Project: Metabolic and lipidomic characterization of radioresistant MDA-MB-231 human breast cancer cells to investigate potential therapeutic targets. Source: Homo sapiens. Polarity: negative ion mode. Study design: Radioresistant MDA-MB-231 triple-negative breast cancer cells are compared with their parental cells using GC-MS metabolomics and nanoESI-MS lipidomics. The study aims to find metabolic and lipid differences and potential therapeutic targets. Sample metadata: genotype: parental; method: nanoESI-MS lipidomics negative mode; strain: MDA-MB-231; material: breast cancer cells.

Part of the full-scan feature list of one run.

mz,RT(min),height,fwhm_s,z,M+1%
785.8,1.25,1.1e4,7,-,-
535.2,1.25,8.1e3,4,-,-
561.9,1.26,6.2e3,14,-,-
568.4,1.26,5.8e3,1,-,-
608.7,1.26,6.4e3,17,-,-
562.2,1.26,6.7e3,5,-,-
610.3,1.26,6.6e3,6,-,-
887.6,1.27,7.4e3,10,-,-
534.7,1.27,6.5e3,1,-,-
585.7,1.27,6.2e3,2,-,-
747.6,1.27,6.2e3,4,-,-
594.1,1.27,1.1e4,8,-,-
760.7,1.27,8.7e3,3,-,-
886.6,1.27,7.6e3,3,-,-
535.2,1.27,7.7e3,4,-,-
616.0,1.27,6.0e3,7,-,-
786.1,1.28,1.2e4,15,-,-
587.0,1.28,8.0e3,4,-,-
535.6,1.28,6.4e3,2,-,-
608.6,1.28,6.0e3,19,-,-
609.1,1.28,5.6e3,8,-,-
608.2,1.28,6.1e3,7,-,-
566.7,1.28,6.0e3,8,-,-
586.4,1.29,5.9e3,6,-,-
563.2,1.29,1.4e4,4,-,-
788.4,1.29,1.1e4,19,-,-
786.6,1.29,1.0e4,5,1,74
584.7,1.29,1.0e4,3,-,-
788.4,1.30,1.0e4,14,-,-
585.9,1.30,7.7e3,13,-,-
747.6,1.30,6.2e3,4,-,-
785.7,1.30,1.0e4,7,-,-
610.8,1.30,6.2e3,16,-,-
566.1,1.30,7.2e3,7,-,-
561.2,1.30,6.1e3,13,-,-
863.6,1.30,5.8e3,6,-,-
887.7,1.30,5.8e3,2,-,-
885.6,1.31,8.7e3,4,-,-
759.8,1.31,7.5e3,4,-,-
586.9,1.31,6.8e3,4,-,-
568.2,1.31,6.5e3,5,1,54
788.0,1.32,6.3e3,1,-,-
536.3,1.32,5.7e3,3,-,-
585.3,1.32,8.9e3,2,-,-
594.2,1.32,1.1e4,11,-,-
562.2,1.32,7.0e3,6,-,-
558.8,1.32,5.8e3,10,-,-
564.1,1.33,1.0e4,15,-,-
537.1,1.33,1.2e4,10,1,38
563.0,1.33,1.4e4,10,-,-
584.5,1.33,1.1e4,10,-,-
788.0,1.34,7.3e3,1,-,-
786.8,1.34,9.0e3,10,-,-
760.0,1.34,6.8e3,6,-,-
584.2,1.34,7.0e3,5,-,-
565.3,1.35,9.0e3,2,-,-
566.0,1.35,6.6e3,2,-,-
536.0,1.35,6.4e3,3,-,-
587.2,1.35,6.4e3,7,-,-
559.2,1.35,5.6e3,7,-,-
578.1,1.35,6.1e3,6,-,-
787.9,1.36,8.0e3,5,-,-
561.9,1.36,6.3e3,11,-,-
585.2,1.36,9.6e3,2,-,-
561.1,1.36,6.8e3,7,-,-
534.8,1.36,6.6e3,2,-,-
593.7,1.36,6.1e3,2,-,-
563.1,1.37,1.5e4,9,-,-
565.1,1.37,1.0e4,8,-,-
586.1,1.37,6.0e3,3,-,-
563.8,1.37,7.1e3,2,-,-
564.3,1.37,8.2e3,1,-,-
786.8,1.38,8.7e3,6,-,-
747.6,1.38,5.7e3,2,-,-
788.1,1.38,7.7e3,1,-,-
594.2,1.38,1.2e4,2,-,-
786.2,1.38,1.1e4,4,-,-
535.0,1.38,8.9e3,10,-,-
536.2,1.38,6.3e3,5,-,-
537.0,1.38,1.2e4,11,-,-
885.6,1.39,8.3e3,3,1,61
787.2,1.39,6.5e3,4,-,-
863.5,1.39,5.9e3,3,-,-
562.2,1.39,9.1e3,4,-,-
596.2,1.39,6.5e3,7,-,-
539.0,1.39,5.8e3,6,-,-
595.1,1.39,5.6e3,8,-,-
718.6,1.40,5.9e3,7,-,-
566.4,1.40,5.8e3,1,-,-
538.2,1.40,5.6e3,13,-,-
582.4,1.41,5.6e3,12,-,-
785.8,1.42,1.0e4,3,-,-
608.6,1.42,6.4e3,23,-,-
761.2,1.42,5.8e3,11,-,-
616.0,1.42,5.6e3,7,-,-
563.0,1.42,1.4e4,5,-,-
887.6,1.42,6.5e3,8,1,62
584.0,1.42,6.4e3,7,-,-
786.1,1.43,1.2e4,7,-,-
594.1,1.43,1.0e4,5,-,-
558.8,1.43,6.0e3,8,-,-
584.9,1.43,1.1e4,17,-,-
565.2,1.43,1.0e4,8,-,-
565.0,1.43,9.5e3,8,-,-
536.4,1.43,8.2e3,6,-,-
788.0,1.44,7.7e3,3,-,-
747.6,1.44,6.2e3,9,-,-
594.6,1.44,6.1e3,1,-,-
885.6,1.44,9.8e3,11,-,-
583.0,1.44,5.8e3,22,-,-
587.1,1.44,6.9e3,6,-,-
568.2,1.44,6.2e3,6,1,52
610.7,1.44,6.0e3,14,-,-
560.8,1.45,5.8e3,6,-,-
584.5,1.45,9.5e3,1,-,-
786.7,1.45,9.4e3,7,-,-
535.1,1.45,8.7e3,6,-,-
564.5,1.45,1.1e4,3,-,-
566.1,1.45,7.5e3,15,-,-
584.9,1.46,1.2e4,12,-,-
537.2,1.46,9.9e3,1,-,-
564.9,1.46,9.7e3,7,-,-
608.5,1.46,6.1e3,10,-,-
863.6,1.46,6.3e3,7,-,-
536.1,1.46,6.2e3,12,-,-
596.2,1.47,6.3e3,4,-,-
886.7,1.47,5.7e3,1,-,-
785.0,1.47,5.7e3,8,-,-
807.6,1.47,5.7e3,17,-,-
785.9,1.47,1.1e4,9,1,70
610.9,1.47,6.5e3,5,-,-
807.5,1.47,5.8e3,12,-,-
608.6,1.48,6.6e3,26,-,-
561.1,1.48,6.1e3,3,-,-
586.7,1.48,7.4e3,18,1,55
566.3,1.48,6.7e3,5,-,-
610.5,1.48,6.3e3,18,-,-
558.9,1.48,5.8e3,9,-,-
592.2,1.48,5.7e3,6,-,-
594.2,1.49,1.1e4,6,-,-
568.2,1.49,6.9e3,7,-,-
788.4,1.49,1.0e4,17,1,57
887.7,1.49,6.7e3,6,1,69
578.0,1.49,5.6e3,7,1,52
616.1,1.49,5.7e3,6,1,63
537.0,1.49,1.1e4,13,-,-
760.3,1.49,9.1e3,11,1,64
586.0,1.49,6.9e3,8,-,-
596.2,1.49,6.5e3,10,-,-
568.0,1.50,6.0e3,2,-,-
562.1,1.50,6.9e3,8,-,-
759.7,1.50,6.0e3,2,-,-
564.1,1.51,1.0e4,7,-,-
885.6,1.51,9.6e3,4,-,-
608.6,1.51,5.8e3,4,-,-
585.8,1.51,7.6e3,9,-,-
835.6,1.51,5.6e3,7,-,-
808.2,1.52,6.0e3,10,-,-
595.2,1.52,5.9e3,8,-,-
562.6,1.52,1.1e4,3,-,-
584.2,1.52,7.5e3,6,-,-
534.6,1.52,5.9e3,4,-,-
787.9,1.52,7.6e3,7,-,-
562.4,1.52,6.2e3,1,-,-
535.0,1.52,9.7e3,6,1,41
616.0,1.52,5.6e3,5,-,-
789.5,1.53,5.9e3,2,-,-
564.0,1.53,1.0e4,9,-,-
887.7,1.53,6.5e3,1,-,-
583.1,1.53,5.6e3,1,-,-
562.2,1.53,7.2e3,2,-,-
563.8,1.54,9.2e3,6,-,-
760.2,1.54,7.5e3,10,-,-
585.0,1.54,1.1e4,6,1,56
747.6,1.54,5.9e3,2,-,-
887.6,1.54,7.1e3,7,-,-
568.3,1.54,5.6e3,4,-,-
561.2,1.54,6.6e3,11,-,-
786.3,1.54,1.2e4,6,-,-
560.9,1.55,6.4e3,6,-,-
835.5,1.55,5.8e3,6,-,-
536.4,1.55,7.3e3,1,-,-
587.2,1.55,6.6e3,3,-,-
594.2,1.55,1.0e4,3,-,-
587.0,1.55,8.2e3,11,-,-
566.1,1.55,8.0e3,6,-,-
561.8,1.55,6.5e3,8,-,-
585.1,1.56,1.1e4,5,-,-
785.5,1.56,8.6e3,3,-,-
789.4,1.56,5.7e3,6,1,77
610.3,1.57,5.9e3,6,-,-
562.6,1.57,9.5e3,1,-,-
788.6,1.57,9.3e3,2,-,-
887.7,1.58,5.9e3,2,1,64
564.2,1.58,1.1e4,11,-,-
787.7,1.58,7.0e3,8,-,-
568.1,1.58,6.6e3,5,1,44
562.0,1.58,6.3e3,4,-,-
587.3,1.58,5.8e3,1,-,-
595.1,1.58,7.1e3,7,-,-
